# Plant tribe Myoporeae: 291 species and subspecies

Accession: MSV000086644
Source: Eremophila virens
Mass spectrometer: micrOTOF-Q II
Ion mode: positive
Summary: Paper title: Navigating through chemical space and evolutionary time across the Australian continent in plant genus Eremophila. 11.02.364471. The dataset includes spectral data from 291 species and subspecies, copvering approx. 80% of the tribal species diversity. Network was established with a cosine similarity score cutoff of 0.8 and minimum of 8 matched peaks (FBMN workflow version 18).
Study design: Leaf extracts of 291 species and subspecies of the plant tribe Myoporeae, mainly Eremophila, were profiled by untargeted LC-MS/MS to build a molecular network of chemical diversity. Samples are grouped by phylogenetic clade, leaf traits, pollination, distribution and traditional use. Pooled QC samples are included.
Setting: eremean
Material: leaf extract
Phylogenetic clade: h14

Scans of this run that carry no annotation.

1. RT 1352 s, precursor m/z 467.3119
407.2564 100
391.2639 48
408.2662 29
69.0692 21
295.1289 17
111.1153 16
365.2117 13
409.2582 12
109.0983 10
392.2636 9

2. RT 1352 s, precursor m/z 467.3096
407.2573 100
391.2633 51
408.2586 38
69.0695 28
323.1676 19
392.2722 17
295.1332 14
367.2301 11
297.1435 10
365.2251 9

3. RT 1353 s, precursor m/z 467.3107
407.2582 100
391.2695 40
408.2615 19
69.0711 15
392.2734 12
295.1304 11
351.1970 9
365.2120 9
450.3080 8
325.1777 7

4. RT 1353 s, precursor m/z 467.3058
407.2567 100
391.2614 46
408.2554 39
69.0684 27
392.2702 15
367.2307 10
295.1335 10
351.2003 10
323.1752 9
255.0988 9

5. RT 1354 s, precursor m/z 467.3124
407.2573 100
391.2657 37
408.2601 36
392.2704 18
69.0687 16
325.1806 10
351.1983 10
393.2521 10
295.1391 10
111.1175 9

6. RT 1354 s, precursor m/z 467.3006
407.2550 100
391.2623 34
408.2609 33
69.0693 17
392.2675 13
111.1167 13
393.2302 10
365.2178 9
325.1686 8
409.2615 7

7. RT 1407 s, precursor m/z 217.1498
161.0957 100
162.0993 27
146.0720 19
175.1093 19
159.0831 11
160.1149 11
133.1055 9
105.0693 9
174.1008 9
135.0942 8

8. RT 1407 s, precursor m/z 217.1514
161.0959 100
175.1104 24
146.0700 15
133.0989 13
162.1014 9
121.0626 8
105.0683 6
159.0838 5
157.1003 5
119.0879 5

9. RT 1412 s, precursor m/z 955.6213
613.4843 100
335.2617 51
614.4883 35
615.4866 13
163.0659 13
595.4768 12
337.2764 11
596.4675 8
333.2411 8
336.2645 7

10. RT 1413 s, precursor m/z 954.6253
613.4828 100
335.2600 42
614.4874 38
336.2607 15
615.4864 14
595.4843 14
333.2415 9
337.2762 8
261.2207 8
954.6352 7

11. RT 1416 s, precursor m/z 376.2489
302.1835 100
293.1890 62
292.2039 45
275.1715 38
209.1208 36
359.2374 29
69.0713 29

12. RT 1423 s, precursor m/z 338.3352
83.0846 100
97.1020 95
69.0694 61
81.0684 60
111.1171 47
100.0754 45
114.0919 43
71.0846 41
111.0800 39
107.0842 38

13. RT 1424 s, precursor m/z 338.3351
83.0854 100
97.1016 65
69.0695 59
95.0860 40
111.1167 38
121.1006 32
100.0758 32
71.0855 32
81.0694 31
135.1183 27

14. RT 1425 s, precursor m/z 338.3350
83.0853 100
97.1005 99
69.0693 75
95.0860 57
111.1169 51
81.0699 51
114.0917 49
109.0998 38
135.1166 32
128.1073 32

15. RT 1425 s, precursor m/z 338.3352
83.0846 100
97.1021 82
69.0694 72
95.0864 48
81.0692 40
114.0904 40
100.0757 37
135.1146 29
71.0876 28
111.1177 27

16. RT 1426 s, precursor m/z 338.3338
83.0847 100
97.1002 69
69.0698 49
95.0865 38
71.0863 36
100.0744 35
114.0905 32
111.0822 31
85.1018 30
135.1153 29

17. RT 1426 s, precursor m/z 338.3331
83.0850 100
97.1014 76
69.0700 59
114.0906 40
95.0853 39
111.1150 31
135.1181 31
109.1019 30
100.0770 30
81.0694 29

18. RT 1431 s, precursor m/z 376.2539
292.2028 100
302.1898 93
293.1918 77
209.1235 57
358.2459 40
288.0858 29

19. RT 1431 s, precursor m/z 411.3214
189.1654 100
205.1591 88
119.0879 24
206.1607 19
393.3261 16
105.0696 15
147.1190 14
394.3140 9
120.0911 7
69.0637 7

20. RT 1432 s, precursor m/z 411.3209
205.1577 100
189.1644 98
147.1136 36
119.0836 34
206.1660 24
105.0702 23
393.3106 17
133.1020 9
95.0841 8
146.8459 7

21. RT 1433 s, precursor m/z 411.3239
205.1591 100
189.1653 93
119.0856 31
393.3200 22
105.0716 18
190.1690 17
206.1580 15
393.3642 13
147.1143 11
123.0813 8

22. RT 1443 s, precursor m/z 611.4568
259.2011 100
335.2608 90
333.2451 73
135.1151 63
147.1183 47
593.4553 44
159.1196 38
161.1317 37
260.2028 34
334.2519 31

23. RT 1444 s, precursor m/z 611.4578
259.2080 100
335.2550 90
336.2646 56
333.2383 54
147.1176 45
133.1001 43
81.0720 41
241.1920 39
93.0715 38
95.0894 38

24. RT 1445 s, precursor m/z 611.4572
611.4660 100
335.2590 27
333.2476 25
259.2071 24
161.1370 11
133.1030 10
135.1174 10
147.1145 8
131.0874 7
257.1894 7

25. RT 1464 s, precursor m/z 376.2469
292.2005 100
302.1841 79
293.2254 74
293.1774 45
209.1393 37

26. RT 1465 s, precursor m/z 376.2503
293.1837 100
302.1829 69
293.2264 50
292.2001 40
303.1880 38
209.1244 36

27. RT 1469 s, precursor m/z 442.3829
151.1125 100
133.1001 71
239.2346 37
109.1006 36
169.1249 34
187.1304 31
107.0843 23
95.0864 22
85.1022 19
81.0740 17

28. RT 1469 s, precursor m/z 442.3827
151.1121 100
133.1010 75
187.1333 44
239.2381 38
109.1002 30
169.1209 27
95.0854 19
85.1023 18
81.0697 17
71.0850 16

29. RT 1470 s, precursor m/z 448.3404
448.3451 100
306.2388 12
215.1706 12

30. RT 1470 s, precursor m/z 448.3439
137.0618 100
413.3554 68

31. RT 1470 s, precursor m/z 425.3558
151.1121 100
133.1018 58
109.1018 46
95.0838 27
81.0697 25
169.1255 25
71.0838 22
239.2335 22
187.1326 21
85.0634 21

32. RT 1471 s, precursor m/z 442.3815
151.1115 100
133.1009 66
239.2366 50
169.1223 39
187.1335 38
109.1010 29
85.1007 18
123.1168 16
95.0851 16
71.0863 15

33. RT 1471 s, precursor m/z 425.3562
151.1106 100
133.1003 78
109.1012 65
85.1009 41
169.1204 29
71.0836 29
81.0674 29
95.0870 25
239.2352 23
187.1316 22

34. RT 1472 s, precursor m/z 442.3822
151.1110 100
133.1022 53
187.1323 41
109.1007 37
169.1230 36
239.2353 35
95.0861 19
123.1161 15
107.0863 14
71.0855 14

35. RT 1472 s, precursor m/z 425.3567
133.1022 100
151.1104 87
109.1024 40
81.0681 34
95.0859 31
123.1143 27
187.1328 26
239.2357 24
169.1232 23
71.0862 22

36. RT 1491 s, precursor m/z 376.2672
292.1938 100
302.1864 96
275.1846 95
293.1929 56
209.1270 46

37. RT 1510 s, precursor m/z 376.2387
293.1822 100
302.1883 78
209.1234 40
218.1319 25

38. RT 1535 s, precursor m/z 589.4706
313.2724 100
259.2054 69
333.2500 31
260.2099 29
133.1009 15
241.2013 14
95.0831 14
334.2419 13
231.2077 12
314.2770 11

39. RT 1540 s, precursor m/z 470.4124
151.1116 100
169.1218 53
133.1010 52
187.1334 52
267.2679 32
109.1013 29
95.0854 14
81.0674 12
123.1185 12
107.0857 10

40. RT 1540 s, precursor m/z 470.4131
151.1107 100
187.1337 52
133.1018 41
267.2670 37
169.1209 36
109.1013 34
123.1162 16
85.1003 12
95.0847 12
81.0681 9

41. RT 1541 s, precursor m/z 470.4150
151.1126 100
133.1010 70
169.1209 43
187.1326 34
267.2711 30
109.1014 29
123.1169 17
107.0854 15
85.0640 13
81.0703 13

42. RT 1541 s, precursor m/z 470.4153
151.1128 100
133.1007 70
187.1333 41
169.1215 39
267.2693 37
109.1013 30
123.1158 16
81.0700 15
95.0850 13
97.1016 13

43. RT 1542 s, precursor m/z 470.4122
151.1112 100
133.1013 66
187.1323 50
267.2690 41
169.1228 40
109.1008 29
95.0851 15
123.1156 15
71.0854 13
152.1121 13

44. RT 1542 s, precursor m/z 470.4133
151.1117 100
133.1017 67
187.1333 48
169.1225 37
267.2666 28
109.1004 24
81.0707 13
97.1016 11
85.0995 11
152.1160 11

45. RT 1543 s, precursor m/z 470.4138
151.1120 100
133.1012 63
187.1325 48
109.1007 37
267.2683 34
169.1235 33
97.1010 16
95.0847 15
107.0872 13
123.1157 13

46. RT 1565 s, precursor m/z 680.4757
663.4593 100
664.4528 53
607.3898 36
665.4508 10
551.3207 10
608.3953 8
665.5103 7
495.2721 6
609.3751 6
552.3469 4

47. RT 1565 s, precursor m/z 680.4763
663.4519 100
664.4638 58
607.3954 31
608.4142 10
551.3188 10
665.4570 8
609.3992 5
663.7550 5
607.7597 5
349.1833 4

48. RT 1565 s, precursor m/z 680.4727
663.4533 100
664.4529 45
607.3931 33
608.4000 18
551.3182 11
665.4641 10
495.2534 7
448.9205 5
495.3386 5
609.3977 4

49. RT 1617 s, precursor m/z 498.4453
151.1097 100
133.1001 62
187.1321 53
169.1189 42
295.2980 29
109.1003 22
95.0832 21
97.0993 20
152.1162 20
107.0856 17

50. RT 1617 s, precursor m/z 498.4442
151.1109 100
133.1011 51
187.1335 43
169.1201 41
109.1001 24
295.3018 20
95.0833 18
123.1170 15
85.1008 12
188.1439 11

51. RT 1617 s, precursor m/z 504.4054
503.4062 100
504.4200 48

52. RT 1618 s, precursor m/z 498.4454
151.1111 100
187.1315 62
169.1218 51
133.1023 47
295.2958 26
109.1006 21
123.1159 15
97.1014 13
481.4305 12
81.0699 12

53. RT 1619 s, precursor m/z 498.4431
151.1120 100
133.1007 71
187.1356 56
295.2998 39
169.1223 31
109.1008 26
97.1004 17
123.1148 17
152.1174 15
111.1172 11

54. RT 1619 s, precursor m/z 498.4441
151.1118 100
133.1010 58
187.1311 48
169.1242 32
295.3018 26
109.1004 21
95.0851 12
152.1125 12
123.1218 11
107.0855 10

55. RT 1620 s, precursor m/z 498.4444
151.1113 100
133.1004 57
169.1224 34
187.1301 33
295.2991 28
109.1014 26
95.0849 12
111.1149 11
123.1174 10
107.0867 10

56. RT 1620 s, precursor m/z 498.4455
151.1111 100
133.1018 58
187.1315 52
169.1215 41
109.1001 33
295.2984 27
95.0855 15
81.0686 11
123.1190 9
111.1151 9

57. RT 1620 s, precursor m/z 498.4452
151.1120 100
133.1009 59
187.1329 47
295.2974 32
109.1008 30
169.1220 30
152.1157 18
123.1175 13
85.0647 13
81.0699 11

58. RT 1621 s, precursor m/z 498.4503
151.1117 100
133.1012 47
169.1209 43
187.1315 32
109.1004 27
295.2980 20
81.0692 12
123.1175 11
152.1119 10
107.0847 9

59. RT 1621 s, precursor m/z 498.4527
151.1114 100
133.1009 61
187.1349 56
169.1216 47
109.0996 31
295.3030 26
123.1146 21
95.0846 18
81.0693 17
152.1158 12

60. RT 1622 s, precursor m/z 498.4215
151.1124 100
187.1320 61
133.1005 48
169.1236 38
295.3008 25
109.1004 20
95.0843 18
152.1166 17
107.0854 15
81.0693 14

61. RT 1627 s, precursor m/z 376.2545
376.2572 100
302.1858 11
292.2041 10
209.1190 9
